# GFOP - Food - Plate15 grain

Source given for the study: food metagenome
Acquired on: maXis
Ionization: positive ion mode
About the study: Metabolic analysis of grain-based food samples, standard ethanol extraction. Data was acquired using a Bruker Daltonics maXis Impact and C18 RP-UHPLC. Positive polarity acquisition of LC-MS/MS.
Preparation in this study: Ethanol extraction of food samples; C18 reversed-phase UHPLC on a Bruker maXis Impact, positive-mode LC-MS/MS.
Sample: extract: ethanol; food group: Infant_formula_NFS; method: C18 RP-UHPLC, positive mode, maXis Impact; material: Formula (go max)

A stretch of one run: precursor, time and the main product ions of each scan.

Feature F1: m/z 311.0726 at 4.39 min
strong (>30%): 108.0415 156.0070 156.0725
medium (5-30%): 92.0473 154.0572 155.0643 157.0755 173.0539 218.0176 245.0967 311.0724
weak (<5%): 109.0444 110.0568 125.0549 127.0470 141.0490 157.0095 230.0740

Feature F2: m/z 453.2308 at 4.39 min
strong (>30%): 120.0769 217.1273 219.1435 245.1078 247.1369
medium (5-30%): 70.0636 86.0947 121.0802 141.0984 148.0568 169.0921 239.1459 240.1443 246.1135 256.1737 265.1608 313.1903 346.2021

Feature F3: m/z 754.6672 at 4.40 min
strong (>30%): 86.0945 116.0679 120.0773 166.0820 185.1605 201.1181 213.1544 226.1119 226.1494 242.1455 354.2035
medium (5-30%): 101.0678 129.0985 173.1237 213.0796 237.1151 389.1725 453.2704

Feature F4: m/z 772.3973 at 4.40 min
strong (>30%): 131.1142 242.1437
medium (5-30%): 86.0934 203.1168 214.1478 225.1168 230.1075 231.1078 233.1215 243.1453 261.1178 268.1597 389.1730 405.2027 464.7422 530.3234 678.3815 692.3461

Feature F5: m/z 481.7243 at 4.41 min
strong (>30%): 120.0773 136.0715 233.1225 261.1161
medium (5-30%): 70.0641 121.0803 137.0748 165.0503 182.0756 217.1276 233.1581 234.1251 245.1215 261.1524 262.1208 345.1351 358.2040 442.1866

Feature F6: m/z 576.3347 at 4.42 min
strong (>30%): 185.1597 229.1485
medium (5-30%): 70.0641 72.0798 86.0944 127.0830 155.0773 169.1287 186.1631 213.1540 230.1513 336.1939 393.2134 410.2396 441.7520 470.2611
weak (<5%): 270.1732 342.1942

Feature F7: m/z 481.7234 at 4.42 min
strong (>30%): 120.0776 136.0717 233.1219 261.1159
medium (5-30%): 70.0642 119.0458 123.0406 137.0751 165.0497 182.0753 217.1276 233.1581 234.1254 261.1516 262.1174 345.1356 358.2024 442.1872

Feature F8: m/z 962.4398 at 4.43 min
strong (>30%): 233.1220 261.1160 442.1856 702.2943
medium (5-30%): 261.1529 262.1191 345.1353 358.2027 443.1888 493.2675 521.2306 521.2614 605.2442 703.2982 704.2996 962.4403
weak (<5%): 233.1575 234.1254

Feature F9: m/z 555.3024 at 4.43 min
strong (>30%): 86.0940 120.0770 203.1164 233.1583 251.1438 261.1523 295.1570 364.2237 392.1844 410.1920
medium (5-30%): 129.0981 136.0717 155.1132 211.1386 219.1275 231.1091 323.1624 509.2576

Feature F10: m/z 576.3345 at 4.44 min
strong (>30%): 185.1597 229.1480
medium (5-30%): 70.0641 72.0797 86.0942 127.0826 155.0768 169.1284 186.1630 213.1537 226.1478 230.1507 270.1735 336.1945 342.1944 393.2148 410.2394
weak (<5%): 441.7517

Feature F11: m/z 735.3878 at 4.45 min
strong (>30%): 213.1539 217.1276 245.1216 360.1820 523.2405
medium (5-30%): 116.0673 136.0720 185.1601 218.1311 246.1246 261.1159 263.1315 361.1852 376.2128 408.1814 473.2631 524.2442 735.3873

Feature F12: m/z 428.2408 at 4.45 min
strong (>30%): 70.0639 169.1281 171.1081 197.1229 199.1019 263.1314 296.1891 298.1685 397.2339
medium (5-30%): 120.0779 181.0917 264.1331 280.1588 299.1716 360.1803 369.2385 379.2245 398.2364

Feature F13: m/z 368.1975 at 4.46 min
strong (>30%): 116.0670 120.0772 136.0718 185.1600
medium (5-30%): 70.0639 72.0801 86.0939 137.0744 183.1445 186.1630 213.1536 217.1278 233.1220 235.1374 245.1207 261.1170 263.1314 358.2022

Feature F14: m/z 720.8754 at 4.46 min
strong (>30%): 211.1393 216.0919 217.0755 228.1269 234.1030 359.1622 442.2338 472.2426 682.3721
medium (5-30%): 183.1448 310.2042 333.1687 390.2171 421.2683 473.2443 543.3012 652.3587 683.3777

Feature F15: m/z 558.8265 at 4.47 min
strong (>30%): 183.1441 211.1381 216.0918 217.0762 251.1430 364.2243
medium (5-30%): 101.0682 166.0565 223.1492 228.1277 234.1068 252.1463 308.1882 310.2037 336.2067 365.2272 376.1875 421.2694

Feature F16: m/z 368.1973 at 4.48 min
strong (>30%): 116.0672 120.0773 136.0717 185.1595 217.1266
medium (5-30%): 70.0639 86.0948 137.0740 183.1435 186.1619 188.1367 213.1538 233.1196 235.1400 245.1212 261.1199 263.1332 358.2042

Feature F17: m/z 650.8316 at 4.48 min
strong (>30%): 136.0715 212.0964 317.1366 337.2144 365.2076
medium (5-30%): 120.0774 183.1437 185.1596 203.0618 213.1538 217.1272 219.1423 220.0857 245.1201 252.1276 300.1096 318.1398 609.3209

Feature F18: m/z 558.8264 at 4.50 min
strong (>30%): 183.1439 211.1381 216.0915 217.0757 251.1428 364.2242
medium (5-30%): 101.0680 106.0469 166.0563 223.1488 234.1074 252.1460 308.1880 336.2059 365.2270 376.1877 421.2693 461.2740

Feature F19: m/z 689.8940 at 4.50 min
strong (>30%): 133.0565 183.1433 185.1591 213.1171 246.1375 456.2680 510.7881 511.2892
medium (5-30%): 86.0941 211.1381 213.1529 214.1216 229.1116 404.7143 461.2552 462.2615 567.3296 567.8312

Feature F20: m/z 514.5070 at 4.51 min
strong (>30%): 110.0679 116.0673 129.0984 130.0458 136.0713 147.0714 158.0950 203.1154 211.1389 226.1494 227.0968 231.1169 251.1417 364.2244 376.1882
medium (5-30%): 104.0501 183.1441 266.1538

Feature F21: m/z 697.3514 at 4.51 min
strong (>30%): 199.1378 213.1169
medium (5-30%): 86.0944 116.0673 129.0993 171.1437 199.1013 199.1738 200.1358 209.0872 214.1201 216.1296 227.0968 276.1445 310.1655 583.3093 585.3128 595.9733

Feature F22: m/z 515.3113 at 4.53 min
strong (>30%): 130.0459 147.0717 183.1435 211.1380 251.1428 364.2240 376.1863
medium (5-30%): 110.0680 116.0671 158.0951 166.0566 203.1148 223.1484 234.1171 246.1376 252.1464 308.1877 365.2259

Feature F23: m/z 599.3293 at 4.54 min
strong (>30%): 263.1311 360.1810
medium (5-30%): 70.0640 169.1287 197.1224 230.1063 264.1338 296.1875 298.1677 325.1767 361.1838 395.2548 397.2330 426.2231 444.2318
weak (<5%): 101.0685 331.1511 343.1886

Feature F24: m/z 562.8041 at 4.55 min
strong (>30%): 171.1439 199.1380 245.1067 342.1710
medium (5-30%): 70.0639 120.0770 195.1069 217.1268 229.1478 246.1098 343.1742 358.2023 427.2581 455.2517 456.2558 472.2779 486.2565 555.3142

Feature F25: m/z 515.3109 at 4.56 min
strong (>30%): 130.0457 147.0719 183.1440 211.1373 251.1422 364.2237
medium (5-30%): 70.0640 110.0679 116.0667 166.0564 203.1144 223.1486 234.1169 246.1379 252.1449 365.2270 376.1875 421.2667

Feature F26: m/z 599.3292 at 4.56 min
strong (>30%): 263.1311 360.1807
medium (5-30%): 86.0937 136.0713 169.1286 185.1592 195.1069 197.1224 213.1526 217.1256 230.1064 264.1341 296.1881 325.1778 361.1847 395.2550 426.2209 444.2317

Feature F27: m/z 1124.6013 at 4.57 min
strong (>30%): 583.3068 827.4054 828.4084 880.5034 1124.6021
medium (5-30%): 342.1701 455.2521 584.3087 639.3671 682.3722 752.4482 753.4521 829.4094 881.5070 882.5103 926.4707
weak (<5%): 245.1056 927.4747

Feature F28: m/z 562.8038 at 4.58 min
strong (>30%): 171.1440 199.1383 245.1065 342.1713
medium (5-30%): 70.0637 120.0772 195.1071 217.1269 229.1477 246.1103 343.1737 358.2029 427.2570 455.2521 456.2557 472.2766 486.2565 555.3141

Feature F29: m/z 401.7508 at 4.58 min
strong (>30%): 166.0562 223.1485 229.1474 251.1427 364.2234
medium (5-30%): 70.0638 110.0678 138.0615 178.1283 183.1440 211.1380 233.1324 234.1169 252.1457 261.1262 279.1365 365.2271 376.1869

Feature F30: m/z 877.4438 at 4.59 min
strong (>30%): 226.1116 358.1613
medium (5-30%): 136.0710 198.1174 213.1532 261.1116 337.2132 341.1362 359.1640 365.2071 376.2121 557.3111 609.3208 769.3613
weak (<5%): 243.1005 244.0860 620.3243 776.4046
